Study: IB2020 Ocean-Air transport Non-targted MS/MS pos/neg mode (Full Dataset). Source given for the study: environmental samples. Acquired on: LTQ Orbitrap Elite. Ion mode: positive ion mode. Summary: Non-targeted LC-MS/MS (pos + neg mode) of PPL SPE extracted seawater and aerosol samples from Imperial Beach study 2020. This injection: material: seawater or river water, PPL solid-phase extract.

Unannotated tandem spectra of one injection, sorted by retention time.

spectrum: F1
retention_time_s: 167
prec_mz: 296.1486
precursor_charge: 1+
ProductMz|Relative
149.095|0.06
160.075|0.01
165.090|0.10
191.106|0.08
192.101|0.04
208.132|0.04
222.111|0.02
223.132|0.04
232.132|0.02
238.106|0.10
250.108|0.04
250.143|0.26
254.137|0.03
264.120|0.02
278.101|0.04
278.134|0.03
278.178|0.02
296.149|1.00
$$$$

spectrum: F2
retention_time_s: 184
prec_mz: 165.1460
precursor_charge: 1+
ProductMz|Relative
119.085|0.01
123.080|0.01
131.085|0.01
137.059|0.01
137.095|0.01
141.065|0.01
147.080|0.01
165.146|1.00
$$$$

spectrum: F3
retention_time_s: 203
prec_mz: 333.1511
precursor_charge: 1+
ProductMz|Relative
316.190|0.01
333.150|1.00
$$$$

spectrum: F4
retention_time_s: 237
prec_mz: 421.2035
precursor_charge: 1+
ProductMz|Relative
129.101|0.01
297.148|0.01
315.124|0.01
339.122|0.01
343.121|0.01
347.119|0.01
357.134|0.01
359.148|0.01
361.134|0.01
371.117|0.01
375.147|0.02
377.155|0.01
385.132|0.01
389.127|0.02
389.170|0.02
403.141|0.04
403.182|0.02
421.198|1.00
$$$$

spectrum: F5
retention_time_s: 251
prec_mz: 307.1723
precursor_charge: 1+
ProductMz|Relative
185.136|1.00
186.139|0.08
307.172|0.73
$$$$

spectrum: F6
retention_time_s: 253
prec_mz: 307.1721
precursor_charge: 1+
ProductMz|Relative
185.135|1.00
186.139|0.08
307.172|0.81
$$$$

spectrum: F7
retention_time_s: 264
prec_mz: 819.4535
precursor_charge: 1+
ProductMz|Relative
184.074|0.01
819.451|1.00
$$$$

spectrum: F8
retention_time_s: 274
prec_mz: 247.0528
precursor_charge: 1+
ProductMz|Relative
159.116|0.01
173.095|0.01
187.073|0.01
187.110|0.02
201.089|0.01
201.126|0.01
205.085|0.01
205.120|0.01
219.079|0.01
219.118|0.01
227.049|0.02
229.098|0.01
229.122|0.01
229.191|0.01
232.124|0.01
238.197|0.01
241.064|0.01
247.052|1.00
$$$$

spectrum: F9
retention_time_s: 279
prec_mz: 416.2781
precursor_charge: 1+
ProductMz|Relative
138.127|0.05
177.150|0.05
178.158|0.04
190.158|0.21
191.161|0.08
259.131|0.04
274.215|0.36
275.218|0.27
380.256|0.07
381.260|0.09
398.267|0.63
399.270|1.00
$$$$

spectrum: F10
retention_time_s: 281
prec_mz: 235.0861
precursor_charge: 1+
ProductMz|Relative
111.053|0.01
147.079|0.01
151.039|0.01
161.096|0.01
175.075|0.01
175.111|0.01
189.089|0.01
189.126|0.01
193.085|0.01
193.120|0.01
207.115|0.01
217.048|0.01
217.082|0.01
217.096|0.01
217.120|0.01
220.087|0.01
223.049|0.01
235.085|1.00
$$$$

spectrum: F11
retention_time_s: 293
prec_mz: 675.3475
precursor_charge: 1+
ProductMz|Relative
176.106|0.22
177.110|0.03
206.117|0.03
234.111|0.02
601.345|0.23
602.348|0.09
675.344|1.00
$$$$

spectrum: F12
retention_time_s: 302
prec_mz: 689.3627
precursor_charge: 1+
ProductMz|Relative
184.072|0.01
190.121|0.23
191.125|0.03
220.132|0.10
248.127|0.21
249.129|0.02
307.164|0.02
615.360|0.20
616.363|0.06
689.360|1.00
$$$$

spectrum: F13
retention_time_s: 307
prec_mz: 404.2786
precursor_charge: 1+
ProductMz|Relative
304.225|0.04
344.220|0.31
345.223|0.13
404.281|1.00
$$$$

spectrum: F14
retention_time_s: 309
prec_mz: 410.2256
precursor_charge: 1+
ProductMz|Relative
354.241|0.04
392.215|1.00
393.218|0.18
410.223|0.20
$$$$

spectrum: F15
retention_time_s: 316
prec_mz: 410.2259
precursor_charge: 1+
ProductMz|Relative
154.085|0.01
310.173|0.01
372.251|0.01
373.254|0.01
410.226|1.00
$$$$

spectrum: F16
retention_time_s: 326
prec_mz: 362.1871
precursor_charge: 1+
ProductMz|Relative
110.057|0.01
118.047|0.02
192.067|0.02
210.078|0.03
280.189|0.03
298.199|0.24
344.188|0.02
362.188|1.00
$$$$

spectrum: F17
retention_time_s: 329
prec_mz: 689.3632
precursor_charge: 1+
ProductMz|Relative
176.106|0.44
177.110|0.06
206.116|0.06
234.111|0.04
601.345|0.35
602.348|0.15
603.349|0.02
689.360|1.00
$$$$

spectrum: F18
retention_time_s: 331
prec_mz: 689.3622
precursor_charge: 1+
ProductMz|Relative
56.898|0.01
92.901|0.01
127.039|0.03
145.050|0.03
149.096|0.02
176.106|0.32
177.114|0.02
206.118|0.05
234.111|0.02
238.106|0.02
316.091|0.01
540.228|0.01
601.345|0.34
689.361|1.00
$$$$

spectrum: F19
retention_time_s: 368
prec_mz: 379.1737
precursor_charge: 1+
ProductMz|Relative
203.106|0.07
241.121|0.07
255.137|0.06
259.131|0.08
273.147|0.07
283.132|0.08
287.126|0.08
301.141|0.15
315.156|0.10
319.152|0.13
329.135|0.07
333.169|0.11
343.150|0.08
347.110|0.12
347.146|0.12
361.122|0.07
361.161|0.15
379.169|1.00
$$$$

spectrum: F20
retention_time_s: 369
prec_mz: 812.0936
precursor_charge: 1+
ProductMz|Relative
96.080|0.09
184.072|0.21
186.126|0.07
203.054|0.04
204.137|0.07
258.124|0.47
260.121|0.10
302.074|0.21
304.071|0.11
336.124|0.04
354.136|0.08
356.133|0.09
372.147|1.00
374.143|0.32
411.976|0.10
574.024|0.19
592.033|0.20
812.094|0.21
$$$$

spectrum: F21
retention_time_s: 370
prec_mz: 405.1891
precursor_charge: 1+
ProductMz|Relative
144.987|0.09
146.983|0.10
257.116|0.06
271.131|0.06
299.163|0.08
309.148|0.06
313.143|0.06
327.159|0.10
341.173|0.09
345.137|0.07
345.168|0.07
359.186|0.09
361.160|0.06
373.127|0.07
373.160|0.07
387.140|0.07
387.179|0.15
405.191|1.00
$$$$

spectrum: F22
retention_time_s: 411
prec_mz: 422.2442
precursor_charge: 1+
ProductMz|Relative
354.241|0.04
390.217|1.00
391.220|0.40
422.243|0.19
$$$$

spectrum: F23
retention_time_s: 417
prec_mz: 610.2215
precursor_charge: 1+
ProductMz|Relative
464.298|0.25
465.301|0.08
482.308|1.00
483.311|0.31
610.214|0.04
$$$$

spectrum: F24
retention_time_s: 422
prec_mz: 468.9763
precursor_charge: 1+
ProductMz|Relative
169.012|0.05
174.066|0.12
175.074|0.05
176.078|0.01
186.015|0.02
300.970|0.01
324.060|0.01
326.950|0.01
342.071|0.01
468.975|1.00
$$$$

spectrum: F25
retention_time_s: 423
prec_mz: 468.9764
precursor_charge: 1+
ProductMz|Relative
169.012|0.05
174.067|0.12
175.074|0.05
176.078|0.01
186.015|0.02
300.970|0.01
324.061|0.01
326.949|0.01
342.071|0.01
468.975|1.00
$$$$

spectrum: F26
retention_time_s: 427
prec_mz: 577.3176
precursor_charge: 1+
ProductMz|Relative
64.048|0.01
97.064|0.01
114.878|0.01
150.090|0.01
158.851|0.01
165.055|0.01
184.073|0.01
189.090|0.01
199.111|0.01
207.063|0.01
281.335|0.01
297.108|0.01
533.224|0.01
542.937|0.01
545.195|0.01
556.001|0.01
559.223|0.01
577.317|1.00
$$$$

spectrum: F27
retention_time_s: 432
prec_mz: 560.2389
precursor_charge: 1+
ProductMz|Relative
77.942|0.03
91.014|0.03
180.033|0.03
227.779|0.03
294.219|0.03
345.738|0.03
394.236|0.04
401.179|0.03
420.252|0.09
422.088|0.03
430.211|0.08
436.246|0.06
450.843|0.04
456.227|0.23
472.221|0.41
500.214|0.08
524.261|0.27
560.237|1.00
$$$$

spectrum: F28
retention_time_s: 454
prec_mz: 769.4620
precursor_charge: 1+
ProductMz|Relative
674.416|0.03
691.423|0.08
692.432|0.16
709.439|0.37
710.441|0.71
711.445|0.06
751.437|0.05
752.454|0.09
769.459|1.00
$$$$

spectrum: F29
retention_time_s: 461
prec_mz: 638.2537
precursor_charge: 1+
ProductMz|Relative
236.148|0.05
492.330|0.24
493.333|0.07
510.340|1.00
511.343|0.26
$$$$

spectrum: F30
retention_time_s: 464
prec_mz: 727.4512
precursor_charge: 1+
ProductMz|Relative
53.027|0.04
69.937|0.03
135.080|0.03
136.074|0.03
147.064|0.03
152.019|0.04
175.114|0.03
184.073|0.10
192.778|0.03
212.012|0.03
222.236|0.03
270.866|0.04
281.087|0.03
500.131|0.03
507.203|0.04
648.976|0.04
709.432|0.08
727.450|1.00
$$$$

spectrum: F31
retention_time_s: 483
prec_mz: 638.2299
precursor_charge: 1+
ProductMz|Relative
104.106|0.40
184.072|1.00
185.076|0.06
492.316|0.06
510.340|0.17
511.343|0.05
$$$$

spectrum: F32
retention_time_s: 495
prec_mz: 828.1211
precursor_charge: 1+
ProductMz|Relative
346.184|0.09
373.207|0.04
386.215|0.04
466.277|0.10
536.319|1.00
537.322|0.06
538.334|0.35
572.295|0.05
664.230|0.04
$$$$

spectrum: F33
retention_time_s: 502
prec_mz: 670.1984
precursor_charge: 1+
ProductMz|Relative
184.072|0.11
284.115|0.15
507.340|0.61
508.343|0.66
542.366|1.00
$$$$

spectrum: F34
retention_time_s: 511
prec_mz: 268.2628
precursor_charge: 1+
ProductMz|Relative
211.204|0.01
268.262|1.00
$$$$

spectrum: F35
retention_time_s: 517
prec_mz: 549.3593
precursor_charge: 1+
ProductMz|Relative
63.889|0.01
91.053|0.01
93.069|0.01
105.068|0.01
117.069|0.01
119.085|0.01
123.079|0.01
145.100|0.01
151.074|0.01
152.018|0.01
157.100|0.01
161.095|0.01
184.072|0.01
187.109|0.01
211.111|0.01
227.820|0.01
421.203|0.01
549.358|1.00
$$$$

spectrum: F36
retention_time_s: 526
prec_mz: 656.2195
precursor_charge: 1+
ProductMz|Relative
492.329|1.00
493.332|0.46
494.344|0.21
495.348|0.10
$$$$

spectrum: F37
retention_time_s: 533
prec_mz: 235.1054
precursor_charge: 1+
ProductMz|Relative
111.053|0.21
151.038|0.54
152.042|0.03
235.105|1.00
$$$$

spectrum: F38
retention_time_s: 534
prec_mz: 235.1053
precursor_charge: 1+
ProductMz|Relative
111.053|0.17
151.038|0.47
235.105|1.00
$$$$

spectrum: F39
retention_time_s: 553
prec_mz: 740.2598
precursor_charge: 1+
ProductMz|Relative
68.930|0.05
87.092|0.04
127.119|0.05
132.101|0.08
152.843|0.04
227.147|0.05
284.093|0.05
325.120|0.04
462.688|0.05
531.208|0.04
574.369|0.56
575.372|1.00
576.379|0.33
577.387|0.30
578.390|0.05
629.431|0.05
684.142|0.05
700.696|0.05
$$$$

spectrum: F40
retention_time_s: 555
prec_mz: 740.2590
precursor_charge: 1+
ProductMz|Relative
400.231|0.07
440.262|0.04
574.370|1.00
575.373|0.30
576.381|0.51
577.386|0.09
578.393|0.06
612.348|0.05
$$$$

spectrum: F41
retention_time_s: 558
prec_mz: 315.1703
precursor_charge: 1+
ProductMz|Relative
154.108|0.38
170.085|0.70
171.088|0.05
186.164|0.03
315.169|1.00
$$$$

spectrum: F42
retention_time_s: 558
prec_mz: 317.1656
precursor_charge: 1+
ProductMz|Relative
149.095|0.02
154.107|0.34
155.111|0.03
156.114|0.04
170.085|0.13
171.088|0.06
172.080|0.53
186.163|0.03
243.137|0.02
257.149|0.03
271.205|0.03
285.114|0.02
285.147|0.02
299.199|0.04
317.168|1.00
$$$$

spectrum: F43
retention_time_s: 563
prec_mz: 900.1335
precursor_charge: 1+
ProductMz|Relative
132.101|0.08
184.072|0.09
190.106|0.07
320.168|0.07
360.199|0.04
400.231|0.10
494.308|0.08
572.354|1.00
573.360|0.07
574.370|0.89
576.385|0.08
608.332|0.09
610.346|0.08
736.242|0.12
738.257|0.07
$$$$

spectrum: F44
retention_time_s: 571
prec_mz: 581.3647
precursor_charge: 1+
ProductMz|Relative
184.072|0.48
185.076|0.10
581.364|1.00
$$$$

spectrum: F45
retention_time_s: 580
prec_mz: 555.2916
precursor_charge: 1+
ProductMz|Relative
106.105|0.53
107.085|0.62
109.101|0.64
123.116|0.53
135.117|0.77
147.080|0.56
155.010|1.00
161.965|0.49
174.849|0.58
184.072|0.57
238.967|0.49
245.114|0.62
332.677|0.50
511.826|0.62
523.264|0.59
527.287|0.63
$$$$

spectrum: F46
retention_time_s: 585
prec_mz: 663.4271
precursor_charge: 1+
ProductMz|Relative
184.072|0.25
663.426|1.00
$$$$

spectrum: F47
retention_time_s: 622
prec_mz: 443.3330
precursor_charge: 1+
ProductMz|Relative
443.291|0.39
443.340|1.00
$$$$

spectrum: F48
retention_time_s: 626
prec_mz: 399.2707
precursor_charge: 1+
ProductMz|Relative
399.265|1.00
399.312|0.66
$$$$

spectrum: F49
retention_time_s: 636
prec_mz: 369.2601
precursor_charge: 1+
ProductMz|Relative
109.101|0.01
369.259|1.00
$$$$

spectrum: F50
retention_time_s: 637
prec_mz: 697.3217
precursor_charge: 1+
ProductMz|Relative
85.050|0.01
85.908|0.01
112.980|0.01
125.096|0.01
141.069|0.01
142.921|0.01
157.101|0.01
184.073|0.02
186.134|0.01
227.200|0.01
264.095|0.01
274.255|0.01
465.318|0.01
581.273|0.20
582.273|0.03
609.265|0.06
665.288|0.04
697.317|1.00
$$$$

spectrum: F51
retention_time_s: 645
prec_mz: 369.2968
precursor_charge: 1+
ProductMz|Relative
359.997|0.01
369.296|1.00
$$$$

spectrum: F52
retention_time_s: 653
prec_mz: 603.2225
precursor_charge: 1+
ProductMz|Relative
471.215|0.08
499.210|1.00
500.215|0.07
544.205|0.16
603.220|0.48
$$$$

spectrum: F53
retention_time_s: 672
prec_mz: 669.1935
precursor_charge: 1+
ProductMz|Relative
262.251|0.06
263.257|0.05
495.152|0.05
521.129|0.04
522.128|1.00
594.148|0.04
595.288|0.11
609.182|0.21
610.174|0.04
637.170|0.05
669.185|0.32
$$$$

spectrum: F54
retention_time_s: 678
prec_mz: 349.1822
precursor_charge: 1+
ProductMz|Relative
348.054|0.02
348.325|0.01
349.062|0.25
349.150|0.05
349.182|1.00
$$$$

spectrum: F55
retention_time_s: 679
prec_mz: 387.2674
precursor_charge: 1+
ProductMz|Relative
109.100|0.03
175.147|0.03
179.084|0.03
193.099|0.03
221.092|0.03
261.124|0.05
275.140|0.04
289.155|0.03
295.202|0.04
303.170|0.04
371.233|0.07
372.131|0.02
387.265|1.00
$$$$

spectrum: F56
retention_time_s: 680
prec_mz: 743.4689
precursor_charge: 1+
ProductMz|Relative
71.957|0.06
139.847|0.06
147.077|0.06
152.024|0.06
160.123|0.08
206.069|0.06
233.957|0.06
285.241|0.15
294.736|0.06
316.734|0.07
328.668|0.06
373.730|0.06
411.473|0.06
450.950|0.06
469.274|1.00
515.253|0.22
715.588|0.07
743.466|0.55
$$$$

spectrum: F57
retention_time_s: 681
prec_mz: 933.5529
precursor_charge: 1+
ProductMz|Relative
127.054|0.05
168.939|0.05
198.213|0.05
313.271|0.12
347.091|0.17
357.725|0.05
365.101|0.05
405.132|0.18
443.316|0.05
497.306|0.21
504.229|0.06
583.418|0.05
659.357|1.00
677.297|0.14
771.479|0.08
796.177|0.05
930.249|0.06
933.546|0.89
$$$$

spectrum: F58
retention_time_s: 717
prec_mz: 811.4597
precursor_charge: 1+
ProductMz|Relative
270.985|0.17
273.180|0.11
301.212|0.10
325.234|0.07
329.027|0.11
375.249|0.09
555.217|1.00
583.248|0.75
585.444|0.31
811.451|0.86
$$$$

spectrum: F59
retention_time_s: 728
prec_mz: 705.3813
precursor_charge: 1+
ProductMz|Relative
54.895|0.04
70.001|0.03
73.974|0.03
114.037|0.04
212.973|0.03
384.990|0.04
391.859|0.03
426.383|0.04
449.285|0.04
499.965|0.04
585.426|0.05
635.180|0.05
661.754|0.04
670.444|0.04
681.627|0.03
705.376|1.00
$$$$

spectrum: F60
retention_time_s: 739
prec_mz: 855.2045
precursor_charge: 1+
ProductMz|Relative
50.927|0.04
52.008|0.05
57.959|0.04
58.024|0.04
75.968|0.04
84.057|0.05
86.971|0.05
92.109|0.05
115.917|0.05
117.066|0.04
164.943|0.05
176.895|0.05
258.144|0.05
557.830|0.05
588.518|0.05
771.201|0.05
855.200|1.00
$$$$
